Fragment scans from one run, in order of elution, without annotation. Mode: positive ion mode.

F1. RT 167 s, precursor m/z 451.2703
strong (>30%): 414.334 415.338
medium (5-30%): 129.056 145.048 157.100 253.195 396.304 416.345
weak (<5%): 126.129 127.041 271.209 397.338

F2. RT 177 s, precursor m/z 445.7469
strong (>30%): 253.195 414.335 415.337 445.747
medium (5-30%): 121.101 129.056 147.115 157.101 159.116 271.204 316.675 325.685 396.323 416.343

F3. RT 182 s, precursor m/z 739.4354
strong (>30%): 253.195 736.428 737.434
medium (5-30%): 126.127 133.098 157.100 213.163 254.198 271.204 396.322 414.335 718.418 720.431 721.436

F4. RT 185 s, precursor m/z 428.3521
strong (>30%): 95.086 133.098 175.114 253.196 267.171 269.185 271.202 341.168 410.334 411.345 412.314 414.337
medium (5-30%): 239.181 268.179

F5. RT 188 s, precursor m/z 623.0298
strong (>30%): 477.989 540.005 558.017 623.032
medium (5-30%): 269.936 287.951 331.956 393.971 413.977 415.970 455.987 457.984 475.992 541.008

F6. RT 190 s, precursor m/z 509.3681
strong (>30%): 109.100 137.095 293.283
medium (5-30%): 95.085 99.079 138.100 149.130 165.090 275.273 276.281 291.116 294.287 309.131 311.289

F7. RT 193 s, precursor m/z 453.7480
strong (>30%): 414.332 415.340 453.744
medium (5-30%): 129.057 143.090 171.120 197.130 211.146 253.199 271.207 394.693 416.343 444.739 445.239

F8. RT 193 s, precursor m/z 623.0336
strong (>30%): 477.986 540.003 558.017 623.030
medium (5-30%): 245.936 289.942 331.954 351.960 393.966 413.978 415.968 455.987 475.992 541.008

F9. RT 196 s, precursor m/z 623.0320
strong (>30%): 477.988 540.004 558.017 623.032
medium (5-30%): 287.947 289.941 331.955 351.962 393.969 413.977 415.970 455.984 475.993 541.010

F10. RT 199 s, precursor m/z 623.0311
strong (>30%): 477.987 540.004 558.017 623.032
medium (5-30%): 269.937 287.946 289.944 331.953 393.969 413.977 415.973 455.983 475.993 541.011

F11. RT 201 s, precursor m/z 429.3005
strong (>30%): 157.099 253.194 269.189 271.203 371.259 372.264
medium (5-30%): 121.069 145.102 159.114 195.112 251.180 272.209 287.200 335.239

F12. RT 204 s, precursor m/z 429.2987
strong (>30%): 157.099 253.197 271.207 369.239 371.257
medium (5-30%): 129.069 251.181 252.181 255.210 269.185 273.224 370.251 394.301 412.313

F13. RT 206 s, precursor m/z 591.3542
strong (>30%): 157.101 253.194 531.295 532.296 533.313 534.305
medium (5-30%): 95.085 109.094 197.132 254.196 267.166 271.210 281.220 414.332

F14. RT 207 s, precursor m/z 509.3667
strong (>30%): 109.100 275.267 293.283 311.291
medium (5-30%): 95.084 121.101 123.118 165.166 199.021 294.287 312.303 329.306 351.228 352.232

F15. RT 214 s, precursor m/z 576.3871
strong (>30%): 576.389
medium (5-30%): 147.114 253.195 271.206 396.323 414.341 558.373
weak (<5%): 126.131 133.111 161.118 213.160 254.197 384.176 397.317

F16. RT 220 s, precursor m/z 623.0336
strong (>30%): 477.986 540.003 558.016 623.030
medium (5-30%): 269.934 287.946 289.948 331.952 351.961 393.970 413.975 455.986 475.995 541.005

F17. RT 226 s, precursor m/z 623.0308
strong (>30%): 477.989 540.004 558.014 623.030
medium (5-30%): 269.939 287.948 289.946 331.952 393.967 413.979 415.973 455.987 475.993 541.008

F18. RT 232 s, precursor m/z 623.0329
strong (>30%): 477.990 540.006 558.015 623.034
medium (5-30%): 269.940 289.947 290.926 331.954 393.973 413.976 415.973 455.987 475.994 541.010

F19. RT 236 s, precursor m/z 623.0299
strong (>30%): 477.989 540.004 558.014 623.030
medium (5-30%): 287.948 289.946 331.955 353.947 393.970 413.975 415.968 455.985 475.993 541.007

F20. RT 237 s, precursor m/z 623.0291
strong (>30%): 477.987 540.003 558.015 623.029
medium (5-30%): 289.943 290.927 331.956 351.960 393.968 413.977 415.972 455.984 475.992 541.004

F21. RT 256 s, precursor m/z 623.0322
strong (>30%): 475.996 477.989 540.004 558.017 623.031
medium (5-30%): 245.937 247.932 289.945 331.953 393.968 413.973 415.968 455.986 541.007

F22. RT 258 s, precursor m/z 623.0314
strong (>30%): 477.987 540.004 558.016 623.031
medium (5-30%): 269.937 289.943 331.955 351.961 393.969 413.977 415.970 455.985 475.992 541.009

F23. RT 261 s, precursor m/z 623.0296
strong (>30%): 477.986 540.004 558.017 623.030
medium (5-30%): 269.934 289.945 290.925 331.955 351.960 393.971 413.976 455.988 475.994 541.010

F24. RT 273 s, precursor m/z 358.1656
strong (>30%): 131.000 149.011 156.035 167.022 228.053 277.138 293.053 311.060 317.179 358.166
medium (5-30%): 103.021 158.996 217.034 278.143

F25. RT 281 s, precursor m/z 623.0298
strong (>30%): 477.986 540.004 558.016 623.031
medium (5-30%): 125.989 269.937 289.941 331.954 351.964 393.969 413.978 455.985 475.992 541.010

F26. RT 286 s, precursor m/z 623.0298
strong (>30%): 477.984 540.004 558.016 623.030
medium (5-30%): 269.939 309.955 331.955 351.956 393.968 413.973 415.970 455.988 457.980 475.990

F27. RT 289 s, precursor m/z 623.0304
strong (>30%): 477.986 540.004 558.014 623.028
medium (5-30%): 269.939 289.946 290.923 331.954 393.967 413.978 415.969 455.985 475.995 541.003

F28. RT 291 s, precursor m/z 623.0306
strong (>30%): 540.003 558.015 623.030
medium (5-30%): 289.942 290.925 331.953 351.959 393.970 413.978 415.969 455.984 475.991 477.987 541.002

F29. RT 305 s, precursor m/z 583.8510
strong (>30%): 414.336 583.853
medium (5-30%): 133.096 415.340 575.351
weak (<5%): 99.042 130.056 289.194 317.177 416.344 512.281 558.005 575.838 576.352

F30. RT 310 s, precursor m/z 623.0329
strong (>30%): 477.986 540.004 623.032
medium (5-30%): 245.936 289.942 329.958 331.953 393.968 413.974 415.971 455.986 475.994 541.005 558.016

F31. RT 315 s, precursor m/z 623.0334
strong (>30%): 477.987 540.004 558.015 623.031
medium (5-30%): 247.931 269.939 289.946 331.951 393.969 413.979 415.972 455.987 475.991 541.011

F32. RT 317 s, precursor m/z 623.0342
strong (>30%): 393.969 477.989 540.006 558.015 623.032
medium (5-30%): 287.950 289.946 331.953 351.961 413.975 415.967 455.989 475.991 541.009

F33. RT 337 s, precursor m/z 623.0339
strong (>30%): 477.991 540.006 558.018 623.030
medium (5-30%): 245.937 269.938 331.956 351.958 393.968 413.980 415.972 455.984 475.993 541.008

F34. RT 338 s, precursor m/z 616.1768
strong (>30%): 557.163 616.175
medium (5-30%): 558.166 614.191
weak (<5%): 201.143 283.141 393.978 445.743 498.152 499.153 538.026 540.019 555.161 559.178

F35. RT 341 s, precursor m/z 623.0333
strong (>30%): 477.987 540.003 623.029
medium (5-30%): 269.938 287.948 289.947 331.952 351.955 393.971 413.976 455.982 475.993 541.006 558.013

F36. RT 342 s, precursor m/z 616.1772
strong (>30%): 557.162 616.178
medium (5-30%): 119.087 169.105 294.247 295.221 303.227 382.117 476.305 477.994 540.022 555.186 558.173 614.179

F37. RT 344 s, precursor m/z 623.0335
strong (>30%): 477.986 540.004 558.014 623.031
medium (5-30%): 269.936 289.944 290.931 331.952 351.961 393.969 413.979 455.983 475.992 541.015

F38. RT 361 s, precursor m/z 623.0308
strong (>30%): 477.989 540.004 558.017 623.031
medium (5-30%): 125.989 289.946 331.950 351.965 393.970 413.976 415.971 455.984 475.991 541.007

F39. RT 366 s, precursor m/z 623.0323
strong (>30%): 393.968 477.986 540.004 558.015 623.031
medium (5-30%): 269.936 289.943 290.924 331.952 351.959 413.979 415.977 455.986 475.995

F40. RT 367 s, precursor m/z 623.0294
strong (>30%): 393.973 477.988 540.005 558.013 623.031
medium (5-30%): 269.935 289.945 290.925 331.956 351.963 413.976 415.967 455.983 475.991

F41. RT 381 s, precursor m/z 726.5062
strong (>30%): 597.484 598.493 599.502
medium (5-30%): 91.051 93.067 95.083 107.085 121.099 263.238 318.240 335.259 336.264 587.514 600.504

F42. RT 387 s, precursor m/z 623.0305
strong (>30%): 393.968 477.986 540.003 558.014 623.029
medium (5-30%): 269.935 289.944 331.956 351.963 413.977 415.972 455.982 475.993 541.002

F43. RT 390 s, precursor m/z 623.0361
strong (>30%): 393.967 477.989 540.004 558.012 623.030
medium (5-30%): 269.938 289.944 290.925 331.955 353.948 413.975 415.966 455.985 475.993

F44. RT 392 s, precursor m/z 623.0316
strong (>30%): 393.969 477.988 540.004 558.012 623.031
medium (5-30%): 245.936 269.939 289.945 331.953 351.957 413.976 415.971 455.982 475.991

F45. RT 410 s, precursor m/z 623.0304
strong (>30%): 477.989 540.005 558.015 623.030
medium (5-30%): 287.947 289.945 331.953 393.971 413.977 415.970 455.983 457.986 475.991 541.010

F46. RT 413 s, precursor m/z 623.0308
strong (>30%): 477.986 540.002 623.031
medium (5-30%): 267.941 269.937 289.940 331.955 351.964 393.969 413.975 415.968 455.987 475.993 558.015

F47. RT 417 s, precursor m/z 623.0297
strong (>30%): 477.988 540.004 558.013 623.032
medium (5-30%): 269.940 287.948 331.952 351.959 393.970 413.976 415.971 455.984 475.994 541.008

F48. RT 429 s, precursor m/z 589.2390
strong (>30%): 589.242
medium (5-30%): 95.085 119.083 472.230 485.227 529.228 530.237 532.244 533.254 558.024 565.288
weak (<5%): 105.068 518.243 562.226

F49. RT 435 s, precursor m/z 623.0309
strong (>30%): 477.990 540.005 558.017 623.031
medium (5-30%): 269.940 291.936 331.953 351.960 393.970 413.976 415.968 455.989 475.994 621.273

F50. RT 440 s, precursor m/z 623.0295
strong (>30%): 477.989 540.003 623.032
medium (5-30%): 289.943 331.955 351.960 393.967 413.978 415.973 455.985 457.982 475.995 541.001 558.016

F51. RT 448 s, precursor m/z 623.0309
strong (>30%): 477.988 540.006 545.253 558.013 623.032
medium (5-30%): 287.953 289.942 331.952 351.956 393.969 413.976 415.969 455.984 475.996

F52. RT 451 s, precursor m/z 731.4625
strong (>30%): 134.983 184.072 597.489 599.495 600.504 619.469
medium (5-30%): 107.086 124.998 451.221 598.489 601.510 602.508 620.477 621.479

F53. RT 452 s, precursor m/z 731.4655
strong (>30%): 184.072 597.490 598.484 599.497 603.538 619.468 620.470 621.484
medium (5-30%): 93.070 134.979 263.244 453.231 600.504 601.519

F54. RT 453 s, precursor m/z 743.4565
strong (>30%): 137.058 277.180 306.278 573.486 575.502 601.518 602.521 613.447
medium (5-30%): 231.175 249.185 278.184 337.271 574.483 614.447

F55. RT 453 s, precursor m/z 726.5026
strong (>30%): 597.483 598.489 599.496
medium (5-30%): 93.067 95.084 121.101 263.239 306.279 335.257 337.273 600.504
weak (<5%): 119.084 135.119 261.221

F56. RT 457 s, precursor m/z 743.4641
strong (>30%): 306.277 573.484 601.517 602.522
medium (5-30%): 95.086 137.061 277.178 278.183 307.280 308.293 337.274 338.272 575.505 613.439

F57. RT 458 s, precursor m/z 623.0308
strong (>30%): 477.986 540.004 558.015 623.031
medium (5-30%): 269.938 274.928 289.941 331.955 393.970 413.979 415.967 455.985 475.992 541.004

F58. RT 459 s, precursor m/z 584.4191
strong (>30%): 105.069 119.085 133.101 145.100 157.100 159.117 173.132 197.131 221.149 352.238 404.305 491.348 504.359 505.363

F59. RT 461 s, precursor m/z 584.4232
strong (>30%): 119.085 133.101 145.100 159.118 197.131 209.130 221.148 352.239 491.353 504.360 505.366
medium (5-30%): 183.118 185.131 211.144

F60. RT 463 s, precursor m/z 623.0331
strong (>30%): 393.969 477.988 540.005 558.018 623.033
medium (5-30%): 269.938 289.948 290.929 309.952 331.956 413.977 455.987 475.989 540.999

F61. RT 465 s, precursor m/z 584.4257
strong (>30%): 119.087 121.101 133.100 145.097 160.088 197.126 209.131 233.155 234.152 273.184 286.191 297.183 299.199 352.236

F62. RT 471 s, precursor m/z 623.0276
strong (>30%): 393.971 477.990 540.005 558.017 623.034
medium (5-30%): 269.937 289.943 331.954 373.965 413.978 415.971 455.987 475.993 541.009

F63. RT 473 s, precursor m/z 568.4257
strong (>30%): 105.069 119.085 131.084 133.100 143.085 145.100 157.100 159.116 183.116 195.115 197.131 209.131 211.147 338.259

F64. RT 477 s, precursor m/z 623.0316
strong (>30%): 477.988 540.005 558.016 623.031
medium (5-30%): 186.962 289.946 290.928 309.953 331.953 393.971 413.972 415.969 455.986 475.993

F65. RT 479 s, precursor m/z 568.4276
strong (>30%): 105.069 119.084 131.084 133.100 143.084 145.101 157.099 159.115 173.131 183.117 195.115 197.133 209.132 476.362

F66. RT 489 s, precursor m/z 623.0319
strong (>30%): 477.987 540.005 558.016 623.032
medium (5-30%): 125.989 289.941 290.929 331.955 351.961 393.971 413.974 415.968 455.987 475.991

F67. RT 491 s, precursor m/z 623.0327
strong (>30%): 477.989 540.005 558.017 623.031
medium (5-30%): 269.936 287.950 289.944 331.952 351.963 393.971 413.976 415.971 455.985 475.995

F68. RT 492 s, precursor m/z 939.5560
strong (>30%): 556.196 557.199 629.225
medium (5-30%): 558.197 559.199 569.204 574.209 575.211 587.215 630.228 631.225 661.253 662.254
weak (<5%): 497.182

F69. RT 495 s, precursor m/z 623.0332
strong (>30%): 393.966 477.987 540.004 623.032
medium (5-30%): 306.996 333.954 353.952 415.961 455.999 475.990 558.016

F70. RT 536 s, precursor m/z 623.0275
strong (>30%): 540.004 623.037
medium (5-30%): 274.927 289.940 290.927 331.950 393.973 413.970 415.968 455.985 475.994 477.987 540.999 558.017

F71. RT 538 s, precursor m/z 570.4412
strong (>30%): 105.069 109.101 119.085 133.101 157.100 159.117 335.273 570.444
medium (5-30%): 95.087 121.099 145.099 211.147 267.210 336.278

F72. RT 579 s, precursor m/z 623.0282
strong (>30%): 393.971 477.988 540.005 558.015 623.034
medium (5-30%): 125.990 253.194 331.960 351.959 413.976 415.970 455.982 475.996 606.525

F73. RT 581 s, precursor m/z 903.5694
strong (>30%): 551.228 555.258 583.256 584.257
medium (5-30%): 523.234 537.245 552.229 556.262 565.240 593.241 597.269 625.263 626.263 861.561

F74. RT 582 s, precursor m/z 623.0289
strong (>30%): 477.988 540.008 623.031
medium (5-30%): 285.955 289.939 311.955 331.949 393.971 413.977 455.988 475.995 541.007 558.016 606.533

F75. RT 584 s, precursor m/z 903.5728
strong (>30%): 551.226 583.257 584.254 625.275
medium (5-30%): 501.225 523.237 555.263 556.263 582.247 589.247 593.260 597.268 899.538 900.542

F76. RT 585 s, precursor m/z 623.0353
strong (>30%): 477.987 540.003 623.032
medium (5-30%): 147.118 253.191 269.936 331.952 393.963 413.974 415.969 455.989 457.981 475.991 558.015

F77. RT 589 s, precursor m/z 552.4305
strong (>30%): 205.157 336.245 472.372
medium (5-30%): 133.102 143.081 147.113 157.101 231.171 296.241 349.248 366.290 380.308 459.361 473.370

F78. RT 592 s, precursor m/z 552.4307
strong (>30%): 205.157 336.244 472.369 473.370
medium (5-30%): 107.086 119.084 157.100 283.206 296.213 321.218 349.250 380.307 388.305 459.359

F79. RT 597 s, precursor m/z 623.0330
strong (>30%): 540.003 623.033
medium (5-30%): 157.096 329.958 331.956 373.964 391.967 393.971 413.987 415.964 455.988 475.995 477.985 558.019

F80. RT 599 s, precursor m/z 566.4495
strong (>30%): 105.070 119.086 121.097 133.100 145.098 157.099 171.115 173.131 183.120 195.117 197.129 209.132 253.192 474.387

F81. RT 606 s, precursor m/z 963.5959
strong (>30%): 621.234 622.238
medium (5-30%): 490.238 516.213 517.220 533.217 534.226 549.248 561.212 577.240 593.238 594.237 623.239 653.259

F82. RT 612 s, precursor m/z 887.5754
strong (>30%): 547.230 548.233 549.249 607.253 608.260 609.272 610.270 887.573
medium (5-30%): 533.250 550.249 593.268 606.251 869.555 870.573

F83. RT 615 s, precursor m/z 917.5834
strong (>30%): 547.233 548.232 606.245 607.254 608.258
medium (5-30%): 531.229 546.229 549.241 575.223 576.227 609.258
weak (<5%): 519.238

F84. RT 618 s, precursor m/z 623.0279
strong (>30%): 540.004 623.032
medium (5-30%): 125.992 290.926 331.949 351.950 393.971 413.975 415.973 455.991 457.982 475.991 477.989 558.015

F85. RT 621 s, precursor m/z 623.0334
strong (>30%): 475.989 477.987 540.001 558.013 623.031
medium (5-30%): 269.940 289.944 331.952 351.958 393.969 413.971 415.964 455.984 541.019

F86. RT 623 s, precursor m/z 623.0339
strong (>30%): 393.974 475.994 477.982 540.006 623.030
medium (5-30%): 245.937 269.936 289.942 353.945 413.975 415.969 455.989 541.008 558.016

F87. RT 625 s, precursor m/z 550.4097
strong (>30%): 123.115 217.158 257.188 281.187 283.204 321.220 458.357 459.355
medium (5-30%): 133.095 161.128 167.087 345.225 352.275 547.487

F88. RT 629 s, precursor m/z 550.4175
strong (>30%): 123.119 151.112 217.154 281.189 347.232 360.234 458.357 459.354 547.495 548.490 550.418
medium (5-30%): 191.134 231.164 307.224

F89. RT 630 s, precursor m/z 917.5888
strong (>30%): 547.229 548.232 606.244 607.251 608.255
medium (5-30%): 546.221 549.234 575.224 576.229 609.255
weak (<5%): 534.222 591.243

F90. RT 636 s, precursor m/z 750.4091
strong (>30%): 709.380 710.384 711.378
medium (5-30%): 693.354 712.384
weak (<5%): 387.204

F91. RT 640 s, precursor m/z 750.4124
strong (>30%): 709.378 710.388 711.378
medium (5-30%): 95.086 151.076 331.152 333.080 575.527 577.502 635.494 693.357 695.347 712.385 750.408

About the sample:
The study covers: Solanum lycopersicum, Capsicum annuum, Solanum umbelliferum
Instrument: micrOTOF-Q II
Material: leaf
Extract: ethyl acetate:methanol:water 2:2:1
Project: 3D Nightshades MTQ
Keywords: Plant, Metabolomics, Untargeted Metabolomics, GNPS, Nightshade
